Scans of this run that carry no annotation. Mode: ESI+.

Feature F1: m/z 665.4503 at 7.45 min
**++++ (above 50% of base peak)** 665.444

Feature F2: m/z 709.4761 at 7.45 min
**++++ (above 50% of base peak)** 709.471

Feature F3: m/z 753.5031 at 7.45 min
**++++ (above 50% of base peak)** 753.498
**+ (below 4%)** 399.179, 400.186

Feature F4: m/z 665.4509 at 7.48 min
**++++ (above 50% of base peak)** 665.445

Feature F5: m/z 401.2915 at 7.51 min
**++++ (above 50% of base peak)** 296.294, 401.287
**+++ (15-50%)** 281.247
**++ (4-15%)** 282.250, 297.297
**+ (below 4%)** 121.101, 283.255, 298.301

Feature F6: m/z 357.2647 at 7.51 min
**++++ (above 50% of base peak)** 357.261
**++ (4-15%)** 148.060, 282.276
**+ (below 4%)** 130.050

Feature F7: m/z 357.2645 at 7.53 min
**++++ (above 50% of base peak)** 357.261
**+++ (15-50%)** 130.049, 148.060, 282.279
**++ (4-15%)** 102.055, 355.335

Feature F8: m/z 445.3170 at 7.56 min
**++++ (above 50% of base peak)** 445.313
**++ (4-15%)** 401.159, 419.178, 443.319
**+ (below 4%)** 383.162

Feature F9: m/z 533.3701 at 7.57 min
**++++ (above 50% of base peak)** 533.368
**+++ (15-50%)** 531.259

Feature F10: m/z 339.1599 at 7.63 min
**++++ (above 50% of base peak)** 296.294
**+++ (15-50%)** 297.296
**++ (4-15%)** 142.936

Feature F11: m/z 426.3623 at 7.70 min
**++++ (above 50% of base peak)** 307.263
**+++ (15-50%)** 308.266, 426.357
**++ (4-15%)** 95.085, 109.100
**+ (below 4%)** 93.071, 99.044, 107.085, 119.088, 121.100, 309.270, 322.309

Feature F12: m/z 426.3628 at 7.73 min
**++++ (above 50% of base peak)** 307.263, 322.309
**+++ (15-50%)** 308.264, 323.313, 426.358
**++ (4-15%)** 109.101
**+ (below 4%)** 95.085, 107.089, 121.098, 133.098, 135.117, 137.134, 309.270, 324.322

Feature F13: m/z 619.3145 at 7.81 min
**++++ (above 50% of base peak)** 619.307
**++ (4-15%)** 499.357
**+ (below 4%)** 501.363, 616.874, 617.481

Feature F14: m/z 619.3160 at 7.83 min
**++++ (above 50% of base peak)** 619.313
**++ (4-15%)** 499.359
**+ (below 4%)** 239.089, 539.356

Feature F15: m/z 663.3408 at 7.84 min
**++++ (above 50% of base peak)** 663.338
**++ (4-15%)** 543.385
**+ (below 4%)** 544.395, 583.392, 661.442

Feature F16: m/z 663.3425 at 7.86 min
**++++ (above 50% of base peak)** 663.338
**++ (4-15%)** 543.393

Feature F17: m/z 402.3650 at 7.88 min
**++++ (above 50% of base peak)** 283.266, 284.268
**++ (4-15%)** 283.817, 285.269

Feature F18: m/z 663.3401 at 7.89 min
**++++ (above 50% of base peak)** 663.336
**++ (4-15%)** 543.389, 544.394, 661.446

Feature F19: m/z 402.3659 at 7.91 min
**++++ (above 50% of base peak)** 283.267, 284.268
**+++ (15-50%)** 402.360
**++ (4-15%)** 283.818, 285.270

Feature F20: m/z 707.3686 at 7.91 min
**++++ (above 50% of base peak)** 707.361
**++ (4-15%)** 707.470

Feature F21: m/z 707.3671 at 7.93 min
**++++ (above 50% of base peak)** 707.359
**++ (4-15%)** 705.469

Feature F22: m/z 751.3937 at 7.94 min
**++++ (above 50% of base peak)** 751.388
**++ (4-15%)** 749.497

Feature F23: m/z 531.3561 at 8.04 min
**++++ (above 50% of base peak)** 531.351
**++ (4-15%)** 529.370
**+ (below 4%)** 529.314

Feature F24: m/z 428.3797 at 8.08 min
**++++ (above 50% of base peak)** 309.282
**+++ (15-50%)** 310.284
**++ (4-15%)** 428.376
**+ (below 4%)** 311.286

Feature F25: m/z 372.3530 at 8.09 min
**++++ (above 50% of base peak)** 283.266
**+++ (15-50%)** 284.268
**++ (4-15%)** 310.312, 372.349
**+ (below 4%)** 311.314

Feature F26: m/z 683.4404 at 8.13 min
**++++ (above 50% of base peak)** 683.434

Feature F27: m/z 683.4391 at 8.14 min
**++++ (above 50% of base peak)** 683.434
**+ (below 4%)** 597.322

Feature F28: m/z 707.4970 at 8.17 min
**++++ (above 50% of base peak)** 707.489
**++ (4-15%)** 705.475

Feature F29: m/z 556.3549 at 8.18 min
**++++ (above 50% of base peak)** 556.348
**++ (4-15%)** 377.210, 553.359, 554.342

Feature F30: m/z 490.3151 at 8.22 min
**++++ (above 50% of base peak)** 490.313
**+++ (15-50%)** 487.360, 488.369
**++ (4-15%)** 144.075, 221.139, 487.306

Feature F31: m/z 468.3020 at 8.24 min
**++++ (above 50% of base peak)** 468.300
**+++ (15-50%)** 465.312
**++ (4-15%)** 144.079, 333.196, 385.177, 465.792

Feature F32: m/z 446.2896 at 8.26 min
**++++ (above 50% of base peak)** 443.334, 444.338, 446.285
**++ (4-15%)** 177.110, 443.783, 444.279

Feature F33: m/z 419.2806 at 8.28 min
**++++ (above 50% of base peak)** 419.279
**+++ (15-50%)** 297.279
**++ (4-15%)** 293.137, 298.283
**+ (below 4%)** 171.066, 267.174, 277.088, 299.286, 315.221, 333.164, 395.177, 397.174, 416.376, 417.382

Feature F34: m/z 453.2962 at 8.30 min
**++++ (above 50% of base peak)** 453.294
**++ (4-15%)** 133.089, 289.154, 335.298, 385.185

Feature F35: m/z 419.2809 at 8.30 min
**++++ (above 50% of base peak)** 297.277, 298.282, 419.276
**++ (4-15%)** 289.204, 298.200, 299.281, 315.223, 416.371, 417.380
**+ (below 4%)** 254.190

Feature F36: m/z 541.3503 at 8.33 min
**++++ (above 50% of base peak)** 541.347
**++ (4-15%)** 538.837
**+ (below 4%)** 133.084, 177.112, 188.107, 333.189

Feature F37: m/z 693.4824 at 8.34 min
**++++ (above 50% of base peak)** 693.479

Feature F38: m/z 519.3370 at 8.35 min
**++++ (above 50% of base peak)** 519.333
**++ (4-15%)** 133.084, 516.824, 517.375
**+ (below 4%)** 144.075, 166.091, 177.113, 516.324

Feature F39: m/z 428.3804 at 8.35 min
**++++ (above 50% of base peak)** 309.279, 324.327
**+++ (15-50%)** 325.329
**++ (4-15%)** 310.283
**+ (below 4%)** 326.331

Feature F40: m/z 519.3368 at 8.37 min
**++++ (above 50% of base peak)** 519.332
**+++ (15-50%)** 517.370
**++ (4-15%)** 333.183
**+ (below 4%)** 166.088, 516.324, 516.826

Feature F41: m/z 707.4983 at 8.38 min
**++++ (above 50% of base peak)** 707.492

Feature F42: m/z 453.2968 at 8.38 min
**++++ (above 50% of base peak)** 453.294
**++ (4-15%)** 450.277, 450.786

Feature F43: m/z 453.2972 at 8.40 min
**++++ (above 50% of base peak)** 453.294
**++ (4-15%)** 277.089, 303.108, 335.293, 385.187, 428.774, 450.281, 450.789, 451.292

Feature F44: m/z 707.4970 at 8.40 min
**++++ (above 50% of base peak)** 707.493
**+ (below 4%)** 706.472

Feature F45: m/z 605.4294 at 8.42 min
**++++ (above 50% of base peak)** 605.423
**+ (below 4%)** 133.082

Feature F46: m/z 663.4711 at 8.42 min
**++++ (above 50% of base peak)** 663.465

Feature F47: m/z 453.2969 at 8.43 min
**++++ (above 50% of base peak)** 453.293
**++ (4-15%)** 385.178, 398.190, 450.294, 450.783

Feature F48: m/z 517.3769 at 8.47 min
**++++ (above 50% of base peak)** 517.374
**+ (below 4%)** 516.321, 516.826, 517.836

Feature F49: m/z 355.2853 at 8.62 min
**++++ (above 50% of base peak)** 355.281
**++ (4-15%)** 308.326, 320.332, 338.341, 339.344, 353.349
**+ (below 4%)** 297.277, 309.331, 324.319

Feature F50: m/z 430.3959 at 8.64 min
**++++ (above 50% of base peak)** 311.296
**+++ (15-50%)** 312.298
**++ (4-15%)** 430.390
**+ (below 4%)** 311.874, 313.301

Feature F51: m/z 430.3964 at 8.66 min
**++++ (above 50% of base peak)** 311.297
**+++ (15-50%)** 312.299, 430.391
**++ (4-15%)** 313.301
**+ (below 4%)** 311.875

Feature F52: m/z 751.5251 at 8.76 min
**++++ (above 50% of base peak)** 751.521

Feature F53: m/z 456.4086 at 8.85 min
**++++ (above 50% of base peak)** 337.309
**+++ (15-50%)** 338.315, 456.408
**++ (4-15%)** 339.314

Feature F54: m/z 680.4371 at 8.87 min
**++++ (above 50% of base peak)** 680.432
**++ (4-15%)** 144.076, 177.111, 677.448
**+ (below 4%)** 166.087, 678.446

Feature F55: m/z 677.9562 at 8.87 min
**++++ (above 50% of base peak)** 133.085, 144.075, 166.086, 177.111
**+++ (15-50%)** 377.215, 675.463

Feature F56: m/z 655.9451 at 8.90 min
**++++ (above 50% of base peak)** 144.076, 166.089, 177.111
**+++ (15-50%)** 133.085, 188.099, 289.161, 377.220, 378.222

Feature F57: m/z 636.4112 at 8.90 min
**++++ (above 50% of base peak)** 636.406
**++ (4-15%)** 166.089, 633.424
**+ (below 4%)** 133.086, 144.074, 177.108, 333.190, 375.204, 634.421

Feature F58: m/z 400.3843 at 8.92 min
**++++ (above 50% of base peak)** 311.296
**+++ (15-50%)** 312.299
**++ (4-15%)** 400.380
**+ (below 4%)** 313.299

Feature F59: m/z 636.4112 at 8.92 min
**++++ (above 50% of base peak)** 636.407
**++ (4-15%)** 144.075, 633.439
**+ (below 4%)** 133.087, 166.088, 177.112, 333.194, 429.291, 634.429, 634.900

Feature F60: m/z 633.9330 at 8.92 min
**++++ (above 50% of base peak)** 133.087, 144.074, 166.090, 177.111, 333.186

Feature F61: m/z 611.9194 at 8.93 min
**++++ (above 50% of base peak)** 133.084, 144.078, 166.089, 177.111
**+++ (15-50%)** 221.140, 333.186, 334.193, 377.214, 413.293, 569.319

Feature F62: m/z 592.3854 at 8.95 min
**++++ (above 50% of base peak)** 592.381
**+ (below 4%)** 133.087, 144.075, 177.109, 221.134, 377.216, 457.309, 569.326, 589.389, 589.428, 589.874, 590.387, 590.431, 590.873

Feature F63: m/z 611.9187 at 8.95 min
**++++ (above 50% of base peak)** 144.076, 177.113, 221.143
**+++ (15-50%)** 133.084, 166.091, 289.158, 333.183, 375.208, 377.214, 421.244

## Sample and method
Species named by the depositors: Homo sapiens
Mass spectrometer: maXis
Run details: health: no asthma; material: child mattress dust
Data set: Mattress Dust
Tags: asthma
